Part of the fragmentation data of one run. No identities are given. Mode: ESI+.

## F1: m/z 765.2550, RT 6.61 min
m_z <- c(131.0372, 249.1130, 261.2374, 294.2356, 294.2508, 341.0573, 369.1358, 395.1105, 397.1230, 399.1498, 491.1786, 515.1803, 697.1860, 709.1753, 709.2122, 729.2400, 733.2246, 733.2723, 747.2172, 747.2544, 747.2983, 765.2465)
abundance <- c(9, 3, 9, 6, 10, 17, 25, 92, 41, 7, 4, 13, 25, 25, 54, 20, 40, 58, 15, 41, 15, 100)

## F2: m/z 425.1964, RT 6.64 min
m_z <- c(57.0717, 69.0718, 153.0194, 157.0645, 179.0353, 199.1121, 203.0869, 213.0933, 217.1172, 231.0856, 231.1093, 249.0874, 263.1045, 265.0729, 283.1297, 291.0743, 291.1037, 297.0719, 307.0847, 308.1035, 323.1264, 333.1149, 335.1312, 351.1180, 353.1365, 357.1344, 369.1334, 425.2018)
abundance <- c(8, 8, 73, 8, 13, 20, 10, 6, 7, 12, 7, 10, 12, 9, 8, 17, 40, 9, 6, 8, 100, 46, 13, 29, 7, 8, 64, 91)

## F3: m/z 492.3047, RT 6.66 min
m_z <- c(91.0571, 105.0716, 107.0489, 115.0559, 116.9675, 121.0648, 131.0469, 131.0873, 133.0641, 145.0648, 147.0825, 159.0792, 163.0748, 171.0836, 177.0917, 195.0363, 195.0855, 201.1009, 207.0953, 251.1089, 265.1222, 289.1230, 295.1298, 325.1447, 439.2813, 457.1935, 457.3498, 492.3029)
abundance <- c(16, 40, 43, 9, 15, 26, 8, 9, 71, 46, 19, 28, 100, 13, 21, 59, 9, 8, 13, 13, 14, 11, 21, 28, 8, 10, 10, 16)

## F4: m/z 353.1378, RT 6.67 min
m_z <- c(60.0834, 67.0562, 81.0714, 91.0565, 93.0697, 95.0870, 109.0998, 123.0462, 147.0500, 151.0767, 167.0680, 231.1026, 251.1053, 261.0947, 264.0701, 264.0838, 269.0800, 277.0881, 278.1024, 279.1161, 293.1191, 294.1223, 297.0716, 297.0844, 310.1227, 325.1451, 325.1567, 353.1342)
abundance <- c(15, 6, 7, 12, 4, 6, 6, 11, 14, 7, 5, 12, 18, 13, 6, 6, 10, 3, 26, 3, 17, 3, 33, 5, 61, 21, 4, 100)

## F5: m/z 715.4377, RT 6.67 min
m_z <- c(107.0493, 163.0779, 189.0934, 229.1202, 277.1175, 342.2072, 345.1832, 374.2511, 394.3122, 437.2823, 439.3258, 485.2670, 489.2612, 503.2599, 503.2736, 550.3709, 553.3372, 598.3640, 670.4076, 687.4470, 697.4218, 697.4479)
abundance <- c(5, 24, 26, 22, 71, 44, 9, 28, 28, 100, 20, 16, 95, 32, 64, 67, 45, 47, 37, 38, 38, 25)

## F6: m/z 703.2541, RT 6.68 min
m_z <- c(255.0716, 293.0364, 293.0562, 305.0412, 308.0612, 308.0781, 309.0705, 311.1437, 319.0942, 320.0678, 332.1055, 333.0885, 335.0906, 339.1362, 348.0956, 348.1193, 349.1067, 351.1142, 351.1468, 363.1012, 363.1242, 364.1309, 365.1331, 367.1365, 367.1505, 632.1668, 668.4274, 703.2521)
abundance <- c(2, 11, 6, 3, 9, 3, 3, 2, 1, 16, 17, 2, 3, 3, 20, 2, 5, 4, 1, 4, 60, 74, 2, 3, 2, 3, 6, 100)

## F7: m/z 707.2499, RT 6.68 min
m_z <- c(285.0855, 311.0562, 320.2606, 321.2526, 339.1097, 348.0943, 351.1248, 363.1157, 364.1277, 367.1192, 367.1469, 367.1655, 396.1923, 410.2067, 499.1435, 499.1839, 582.0906, 582.1110, 583.0934, 595.1344, 651.1461, 651.1901, 651.2192, 672.3776, 689.2286, 689.3788, 703.2323, 707.2494)
abundance <- c(15, 95, 21, 5, 33, 17, 28, 17, 71, 100, 40, 6, 12, 18, 27, 20, 22, 47, 32, 36, 15, 57, 38, 8, 31, 23, 24, 44)

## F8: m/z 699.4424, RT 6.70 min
m_z <- c(86.1000, 167.1187, 195.0993, 195.1165, 196.1196, 278.2568, 280.1980, 296.2531, 308.1941, 320.2661, 393.2865, 421.2864, 421.3057, 442.3388, 506.3764, 534.3657, 653.4601, 681.4034, 681.4217, 681.4454)
abundance <- c(3, 6, 8, 33, 12, 20, 15, 15, 85, 5, 6, 76, 24, 12, 20, 95, 23, 15, 58, 100)

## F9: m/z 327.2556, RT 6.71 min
m_z <- c(55.0587, 67.0531, 77.0401, 81.0695, 91.0567, 95.0870, 98.9851, 99.0795, 107.0879, 125.0629, 153.0735, 174.9954, 215.0271, 327.2521)
abundance <- c(4, 15, 16, 32, 9, 49, 100, 6, 12, 27, 15, 16, 57, 32)

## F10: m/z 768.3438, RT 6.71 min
m_z <- c(177.1235, 303.1259, 341.0530, 383.1447, 455.2104, 677.2000, 677.2258, 695.1924, 695.2222, 719.2425, 733.2996, 736.2859, 750.3279, 751.2819, 751.3494)
abundance <- c(9, 4, 16, 40, 9, 23, 11, 11, 11, 23, 100, 44, 6, 24, 36)

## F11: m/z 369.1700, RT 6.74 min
m_z <- c(69.0013, 74.0990, 77.0391, 79.0553, 81.0704, 93.0707, 95.0807, 105.0714, 107.0495, 109.0655, 135.0460, 135.1196, 137.0604, 145.0987, 147.0457, 149.0615, 159.0485, 167.0701, 173.0969, 191.1066, 215.1036, 285.1073, 291.1696, 307.1477, 311.0762, 313.1436, 351.2448, 369.1689)
abundance <- c(6, 12, 4, 5, 3, 3, 5, 5, 11, 3, 17, 3, 7, 3, 3, 26, 3, 38, 13, 100, 14, 10, 7, 4, 4, 5, 5, 30)

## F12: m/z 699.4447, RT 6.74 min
m_z <- c(141.1281, 167.1158, 195.1148, 199.1734, 227.1790, 280.1954, 296.2589, 308.1990, 393.2862, 421.2806, 506.3650, 506.3856, 534.3544, 534.3882, 653.4127, 681.4275)
abundance <- c(3, 4, 15, 1, 2, 6, 8, 48, 5, 35, 3, 5, 34, 7, 8, 100)

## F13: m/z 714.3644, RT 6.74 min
m_z <- c(107.0487, 121.0655, 133.0644, 137.0233, 145.0665, 147.0795, 159.0790, 163.0744, 177.0887, 181.0915, 191.0971, 195.1237, 229.1205, 249.1139, 251.1176, 267.0921, 280.2344, 280.2539, 280.2693, 280.2900, 281.2686, 295.1367, 321.1574, 325.1480, 385.1331, 491.1502, 697.4570, 714.3616)
abundance <- c(8, 6, 9, 10, 10, 7, 4, 36, 10, 7, 6, 5, 3, 7, 3, 7, 4, 5, 21, 5, 4, 4, 4, 17, 21, 7, 9, 100)

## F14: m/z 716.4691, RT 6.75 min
m_z <- c(80.0516, 86.0987, 163.0761, 167.1228, 195.1112, 280.2606, 308.1975, 318.2337, 318.2455, 318.2668, 320.2407, 320.2551, 410.2581, 421.2801, 506.3604, 534.3410, 534.3619, 653.4200, 681.4312, 681.4948, 716.4671)
abundance <- c(2, 2, 5, 6, 10, 4, 22, 4, 18, 2, 3, 5, 4, 39, 1, 8, 23, 17, 100, 5, 9)

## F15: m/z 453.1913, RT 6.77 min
m_z <- c(105.0686, 133.0636, 133.0905, 135.0443, 151.0360, 158.1510, 161.0581, 163.0387, 171.0791, 177.0551, 179.0680, 188.0845, 191.0405, 201.0896, 203.1068, 205.0823, 219.1007, 221.0784, 231.0994, 247.0997, 337.1130, 379.1179, 379.1554, 385.1374, 397.1244, 397.1447, 435.1806, 453.1908)
abundance <- c(3, 3, 3, 7, 6, 5, 7, 30, 10, 5, 5, 4, 7, 89, 5, 3, 100, 6, 7, 14, 4, 37, 3, 18, 26, 3, 6, 88)

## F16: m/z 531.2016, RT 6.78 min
m_z <- c(91.0600, 149.0610, 151.0787, 153.0912, 167.0701, 167.0778, 179.0674, 181.0855, 193.0838, 193.0961, 195.1052, 227.0750, 255.0681, 279.0714, 281.0465, 463.1162, 473.6545, 475.1353, 475.1607)
abundance <- c(2, 4, 6, 7, 6, 7, 12, 21, 8, 3, 3, 3, 9, 2, 20, 5, 2, 100, 41)

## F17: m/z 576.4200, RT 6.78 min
m_z <- c(139.1119, 149.0269, 149.1326, 263.2363, 263.2525, 279.2307, 280.2669, 559.3547)
abundance <- c(4, 18, 9, 18, 6, 12, 100, 27)

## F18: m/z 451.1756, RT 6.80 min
m_z <- c(91.0559, 105.0717, 119.0868, 134.0698, 135.0775, 147.0390, 155.0815, 181.0913, 183.1145, 191.0660, 201.0907, 203.0302, 203.1052, 207.0675, 215.0663, 215.1080, 216.1175, 233.0785, 245.0743, 261.0757, 311.0793, 339.0774, 365.1429, 395.1470, 405.1588, 433.1628, 433.3235, 451.1739)
abundance <- c(4, 4, 8, 3, 6, 6, 4, 7, 3, 4, 23, 4, 33, 5, 4, 3, 3, 54, 6, 21, 5, 7, 9, 5, 4, 12, 7, 100)

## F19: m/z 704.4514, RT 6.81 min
m_z <- c(95.0861, 109.1016, 128.1061, 189.0856, 191.1021, 221.2206, 245.2275, 245.2446, 263.2331, 263.2461, 280.2322, 280.2643, 281.2640, 313.0714, 318.2402, 349.1016, 351.1237, 351.1432, 369.1277, 369.1452, 405.1715, 407.1812, 409.2166, 425.1926, 613.3495, 630.3658, 648.3790, 686.4632)
abundance <- c(3, 6, 6, 3, 4, 4, 3, 5, 13, 5, 7, 57, 3, 23, 50, 6, 7, 4, 18, 22, 4, 16, 6, 100, 7, 36, 8, 8)

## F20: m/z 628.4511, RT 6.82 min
m_z <- c(163.0753, 263.2402, 280.2667, 280.2846, 281.2631, 318.2409, 320.2590, 330.1789, 331.1664, 333.1935, 333.2089)
abundance <- c(2, 9, 9, 5, 6, 100, 11, 1, 10, 2, 9)

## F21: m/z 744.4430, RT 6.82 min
m_z <- c(179.1819, 263.2317, 263.2476, 280.2632, 296.2598, 313.0733, 318.2417, 318.2490, 319.2475, 320.2539, 327.1151, 390.1367, 449.1652, 461.1434, 708.3856, 708.4476, 726.2215, 726.4055, 726.4290, 744.4449)
abundance <- c(2, 9, 2, 16, 2, 3, 5, 2, 3, 100, 2, 5, 17, 1, 3, 1, 3, 6, 1, 6)

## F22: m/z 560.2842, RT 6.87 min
m_z <- c(57.0726, 81.0721, 85.0632, 85.0697, 105.0718, 133.0997, 137.0555, 146.0764, 147.0445, 149.0588, 151.0410, 151.0715, 159.0800, 161.0612, 177.0626, 179.0698, 195.0616, 215.0708, 263.2343, 279.1204, 280.2594, 293.2061, 311.1200, 318.2218, 339.1234, 409.1574, 441.1987, 507.3969)
abundance <- c(2, 1, 1, 3, 15, 7, 2, 4, 9, 5, 14, 5, 7, 41, 4, 27, 15, 17, 14, 100, 2, 5, 10, 21, 83, 9, 6, 3)

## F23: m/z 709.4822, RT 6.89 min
m_z <- c(263.1238, 279.2224, 279.2330, 296.2569, 296.2717, 318.2546, 320.2458, 341.1159, 353.1391, 397.2017, 413.2646, 414.2357, 501.1854, 559.2385, 621.1607, 709.4896)
abundance <- c(80, 15, 20, 100, 21, 5, 16, 50, 11, 48, 6, 6, 40, 7, 7, 56)

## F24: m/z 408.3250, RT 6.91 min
m_z <- c(41.0476, 81.0689, 95.0877, 105.0706, 107.0482, 107.0880, 133.0648, 147.0824, 163.0748, 169.0410, 181.0885, 301.2484, 408.3255)
abundance <- c(4, 6, 6, 10, 17, 3, 5, 3, 2, 2, 13, 11, 100)

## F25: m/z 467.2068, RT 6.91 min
m_z <- c(95.0829, 109.1028, 119.0488, 121.0630, 151.0769, 159.0747, 161.0565, 189.0585, 201.0919, 205.1227, 217.0867, 219.0987, 233.0844, 235.0936, 235.1039, 243.0730, 245.0932, 247.0773, 363.1143, 393.1325, 411.1311, 415.3259, 449.1900, 467.2125)
abundance <- c(2, 3, 9, 4, 29, 8, 4, 9, 12, 9, 14, 25, 10, 9, 8, 8, 5, 8, 16, 100, 10, 10, 3, 23)

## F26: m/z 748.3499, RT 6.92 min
m_z <- c(83.0869, 163.0710, 263.1046, 279.2361, 296.2556, 453.1912, 499.1806, 748.3508)
abundance <- c(6, 18, 11, 21, 100, 22, 4, 69)

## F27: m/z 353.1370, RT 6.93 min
m_z <- c(55.0572, 79.0554, 83.0869, 95.0877, 107.0449, 107.0834, 137.0593, 147.0451, 169.0677, 171.0794, 174.0646, 189.0907, 203.1060, 227.0612, 250.0979, 261.2192, 279.0998, 293.1254, 297.0791, 308.0709, 323.0883, 325.1469, 338.1066, 353.1423)
abundance <- c(2, 4, 3, 3, 5, 7, 31, 9, 8, 7, 8, 25, 13, 7, 7, 14, 2, 8, 54, 18, 3, 70, 8, 100)

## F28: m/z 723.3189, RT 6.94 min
m_z <- c(209.1232, 221.1144, 280.2466, 285.0743, 351.1178, 351.1292, 352.1243, 353.1413, 367.1143, 383.1460, 423.1543, 435.1490, 445.0778, 447.1079, 491.2032, 515.1598, 545.2142, 557.2018, 583.2417, 599.2060, 613.2644, 613.2853, 667.1995, 667.2184, 667.2498, 667.2711, 691.2580, 706.2851)
abundance <- c(30, 33, 16, 24, 13, 17, 17, 100, 56, 27, 53, 39, 15, 20, 51, 26, 41, 22, 22, 17, 35, 23, 33, 12, 24, 54, 55, 19)

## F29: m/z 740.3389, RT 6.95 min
m_z <- c(181.0924, 207.0653, 277.2212, 297.0781, 311.0618, 315.0966, 351.1231, 353.1182, 353.1394, 409.1463, 417.1504, 423.1403, 435.1360, 437.1601, 445.2983, 474.1775, 491.2061, 503.2033, 557.2035, 666.2009, 667.1985, 667.2363, 667.2768, 672.1859, 684.2313, 723.3058, 723.3329, 740.3438)
abundance <- c(7, 8, 9, 27, 14, 9, 45, 10, 30, 16, 5, 33, 44, 39, 6, 6, 100, 6, 6, 27, 21, 41, 34, 28, 62, 57, 21, 14)

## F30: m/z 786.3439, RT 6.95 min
m_z <- c(221.1157, 237.1089, 339.0792, 349.1098, 367.1624, 383.1518, 417.1288, 491.3073, 681.2134, 751.2715, 769.3070)
abundance <- c(11, 45, 54, 41, 42, 21, 60, 49, 38, 100, 40)

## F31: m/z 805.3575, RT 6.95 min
m_z <- c(151.0421, 155.0707, 311.0911, 367.1573, 499.2064, 773.2296, 787.3305, 805.3517)
abundance <- c(2, 1, 7, 100, 13, 5, 6, 8)

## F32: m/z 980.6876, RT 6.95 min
m_z <- c(256.1703, 311.0841, 367.1573, 779.5344, 805.5828, 850.5529, 850.5685, 963.5992, 963.6310, 963.6578, 963.6813, 963.7042, 964.6737)
abundance <- c(10, 27, 53, 9, 22, 13, 45, 5, 7, 53, 100, 12, 5)

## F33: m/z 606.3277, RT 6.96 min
m_z <- c(84.0525, 85.0636, 119.0493, 161.0592, 163.0719, 179.0696, 191.0648, 191.0789, 193.0834, 193.0904, 199.0727, 209.0815, 223.0945, 293.1363, 293.1599, 306.0890, 311.2157, 318.2266, 318.2362, 321.1093, 325.1678, 328.2775, 353.1474, 423.1887, 455.1995, 455.2190, 487.2154, 487.2356)
abundance <- c(4, 7, 5, 64, 15, 13, 23, 7, 20, 28, 13, 100, 88, 86, 4, 4, 12, 13, 32, 25, 13, 4, 31, 27, 10, 33, 10, 16)

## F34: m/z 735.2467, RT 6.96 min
m_z <- c(296.2551, 299.0807, 311.0911, 367.1204, 367.1526, 369.1275, 379.1042, 381.1318, 383.1355, 394.1327, 395.1056, 402.1604, 512.1627, 527.1424, 527.1651, 543.1607, 569.1783, 595.2149, 599.2310, 623.1775, 667.1773, 679.1781, 679.2103, 703.2306, 717.2099, 717.2418, 717.2560, 719.2269)
abundance <- c(15, 10, 15, 100, 18, 31, 11, 20, 11, 17, 72, 12, 23, 10, 10, 14, 31, 11, 29, 60, 19, 36, 81, 23, 16, 12, 18, 49)

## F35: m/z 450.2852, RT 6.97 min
m_z <- c(73.0687, 81.0700, 105.0690, 107.0482, 109.0989, 121.0596, 133.0663, 145.0669, 147.0820, 163.0719, 181.0857, 223.1255, 320.2682, 349.1805, 391.2174)
abundance <- c(8, 8, 32, 46, 5, 34, 81, 16, 51, 11, 100, 39, 8, 8, 78)

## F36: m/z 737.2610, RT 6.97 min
m_z <- c(235.0941, 285.0738, 296.2592, 299.0978, 311.0570, 329.0700, 339.1315, 341.0694, 365.1078, 367.1202, 367.1586, 368.1564, 371.1516, 397.1208, 417.1059, 440.2225, 447.1430, 529.1552, 613.1185, 613.1595, 625.1278, 669.2101, 681.1973, 681.2263, 689.2390, 705.2271, 719.2916, 737.2516)
abundance <- c(6, 8, 10, 5, 11, 6, 17, 9, 14, 23, 17, 6, 12, 15, 12, 23, 5, 9, 8, 17, 24, 18, 72, 46, 67, 10, 17, 100)

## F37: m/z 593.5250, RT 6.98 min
m_z <- c(81.0712, 95.0847, 109.1003, 121.0990, 123.1170, 127.1112, 135.1167, 153.1257, 169.1202, 170.1538, 177.1604, 233.2239, 243.2065, 245.2294, 261.2215, 263.2342, 278.2508, 279.2318, 280.2377, 280.2635, 281.2377, 296.2580, 297.2582, 298.2704)
abundance <- c(1, 1, 2, 1, 2, 8, 3, 2, 5, 2, 1, 1, 1, 3, 4, 4, 1, 39, 3, 11, 1, 100, 3, 2)

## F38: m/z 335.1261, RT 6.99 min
m_z <- c(279.0638, 335.1233)
abundance <- c(30, 100)

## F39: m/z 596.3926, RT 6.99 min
m_z <- c(97.1027, 109.1023, 161.1314, 245.2241, 246.2234, 263.2351, 264.2426, 279.2273, 279.2400, 280.2627, 281.2672, 296.2581, 297.2599, 299.2589, 318.2404)
abundance <- c(1, 1, 2, 4, 1, 5, 4, 2, 2, 22, 19, 3, 3, 2, 100)

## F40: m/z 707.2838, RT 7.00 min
m_z <- c(69.0342, 155.0672, 221.1112, 242.1125, 279.2363, 296.2592, 321.2523, 367.1288, 367.1639, 412.2271, 443.0919, 637.2009, 639.2324, 651.2308, 707.2753)
abundance <- c(3, 7, 7, 5, 35, 100, 3, 15, 9, 7, 20, 8, 6, 43, 87)

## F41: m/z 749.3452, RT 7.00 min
m_z <- c(69.0345, 155.0704, 241.1063, 285.0811, 297.0412, 297.2613, 299.0580, 311.0525, 325.0699, 367.1158, 367.1436, 379.1201, 383.1222, 383.1499, 395.1160, 409.1274, 453.1726, 485.0813, 515.1688, 541.1242, 661.2005, 681.1878, 681.2010, 682.2232, 693.2047, 717.2836, 731.2318, 749.3356)
abundance <- c(5, 14, 7, 5, 6, 5, 12, 23, 5, 28, 8, 7, 7, 69, 5, 100, 6, 25, 5, 5, 6, 4, 15, 6, 59, 6, 18, 9)

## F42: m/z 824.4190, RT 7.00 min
m_z <- c(137.0605, 161.0610, 245.2330, 253.0856, 280.2642, 285.1131, 291.1016, 296.2637, 322.1226, 323.1272, 346.1165, 365.2624, 409.1872, 425.2028, 451.1533, 468.1632, 483.1832, 483.2015, 501.1996, 527.1961, 585.2499, 602.3870, 603.2557, 687.3143, 731.2819, 749.2686, 750.2277, 771.5075)
abundance <- c(6, 6, 6, 61, 18, 100, 13, 7, 5, 12, 6, 5, 6, 12, 14, 20, 47, 11, 19, 19, 55, 5, 7, 78, 7, 6, 6, 6)

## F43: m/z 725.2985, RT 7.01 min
m_z <- c(207.0681, 221.1168, 296.2498, 301.1466, 325.0890, 351.1234, 367.1520, 409.1901, 447.1531, 449.1166, 461.1408, 475.1725, 490.1287, 500.1870, 501.1564, 517.2052, 559.1867, 582.1568, 595.1411, 613.1688, 652.2005, 652.2296, 652.2474, 669.2006, 669.2385, 708.2545, 708.2887, 708.3222)
abundance <- c(43, 55, 26, 22, 20, 18, 32, 22, 15, 17, 37, 14, 14, 14, 14, 22, 15, 15, 27, 20, 12, 20, 12, 55, 100, 17, 38, 21)

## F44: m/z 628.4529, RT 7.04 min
m_z <- c(107.0515, 109.1006, 167.1037, 279.2279, 280.2773, 281.2595, 281.2713, 297.2653, 315.1868, 318.2164, 318.2417, 318.2701, 330.1667, 333.2030, 350.2838)
abundance <- c(5, 7, 3, 17, 8, 4, 8, 4, 16, 16, 100, 8, 4, 81, 17)

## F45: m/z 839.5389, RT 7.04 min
m_z <- c(127.1090, 278.2539, 279.2346, 291.0914, 296.2550, 323.1275, 794.3067, 839.5371)
abundance <- c(2, 5, 21, 12, 100, 13, 3, 19)

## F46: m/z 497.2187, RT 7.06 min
m_z <- c(69.0679, 73.0693, 95.0840, 181.0466, 181.0595, 181.0913, 205.0509, 227.0669, 229.0789, 245.2303, 261.1175, 263.2329, 280.2701, 339.0932, 341.0540, 341.0730, 351.0877, 353.0727, 381.1308, 465.2005, 497.2213)
abundance <- c(10, 15, 15, 100, 51, 5, 16, 17, 29, 24, 46, 25, 13, 7, 14, 88, 29, 29, 45, 16, 17)

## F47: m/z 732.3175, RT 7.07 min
m_z <- c(69.0357, 107.0522, 155.0707, 173.0792, 181.0832, 241.1118, 259.1162, 327.1416, 345.1635, 413.1808, 431.1810, 585.2571)
abundance <- c(50, 5, 100, 18, 18, 45, 7, 28, 58, 36, 19, 32)

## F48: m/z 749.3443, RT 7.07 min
m_z <- c(69.0350, 155.0699, 173.0847, 241.1138, 327.1464, 345.1568, 367.1072, 367.1641, 381.1229, 393.1412, 431.1937, 431.2088, 485.0927, 517.2203, 585.2451, 585.2895, 603.2643, 659.1536, 681.2053, 681.2195, 693.1735, 693.2125, 707.3151, 717.2036, 717.2405, 731.2894, 740.8176, 741.3187)
abundance <- c(42, 100, 8, 31, 17, 21, 9, 8, 6, 8, 16, 10, 11, 14, 8, 6, 16, 8, 9, 15, 7, 24, 7, 18, 25, 22, 13, 6)

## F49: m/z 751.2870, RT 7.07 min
m_z <- c(69.0356, 155.0717, 221.1178, 281.0983, 297.0657, 315.0800, 367.1154, 381.1312, 383.1081, 395.1443, 453.1743, 469.1396, 487.1096, 487.1642, 543.1752, 665.1797, 677.1691, 677.2187, 683.2473, 691.3715, 695.2152, 695.2625, 719.2237, 731.3047, 733.2444, 733.2808, 749.2627, 751.2791)
abundance <- c(9, 13, 14, 7, 6, 6, 7, 4, 8, 5, 4, 5, 6, 4, 6, 10, 10, 10, 4, 4, 25, 6, 18, 6, 8, 23, 14, 100)

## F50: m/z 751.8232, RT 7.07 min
m_z <- c(69.0357, 70.0379, 89.0621, 133.0855, 155.0695, 235.0692, 247.0907, 259.1174, 277.2068, 306.1004, 321.1082, 353.1334, 367.1402, 383.0943, 395.1414, 453.1577, 471.1815, 539.2065, 555.1652, 625.2651, 678.2132, 711.2826, 734.2914, 735.2634, 735.4910, 751.8202)
abundance <- c(19, 1, 1, 2, 20, 4, 1, 5, 7, 3, 2, 19, 29, 3, 12, 4, 4, 12, 6, 6, 7, 9, 10, 11, 25, 100)

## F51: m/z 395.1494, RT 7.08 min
m_z <- c(69.0712, 83.0841, 100.1105, 103.0551, 105.0689, 121.0670, 131.0487, 133.0640, 135.0432, 145.0649, 147.0801, 148.0511, 151.0375, 151.0524, 161.0590, 163.0388, 165.0179, 173.0629, 179.0731, 191.0338, 247.0973, 311.0878, 311.0992, 321.0747, 327.0889, 339.0910, 377.1442, 395.1540)
abundance <- c(2, 2, 7, 2, 2, 3, 19, 5, 4, 3, 2, 2, 4, 2, 100, 29, 8, 6, 2, 7, 7, 3, 3, 2, 2, 26, 3, 60)

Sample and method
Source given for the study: unidentified soil organisms
Mass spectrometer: TripleTOF 5600
Study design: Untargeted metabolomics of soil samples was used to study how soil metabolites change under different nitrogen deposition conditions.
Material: soil
Method: positive mode, TripleTOF 5600
Title: Nitrogen deposition soil samples
Tags: untargeted soil metabolomics
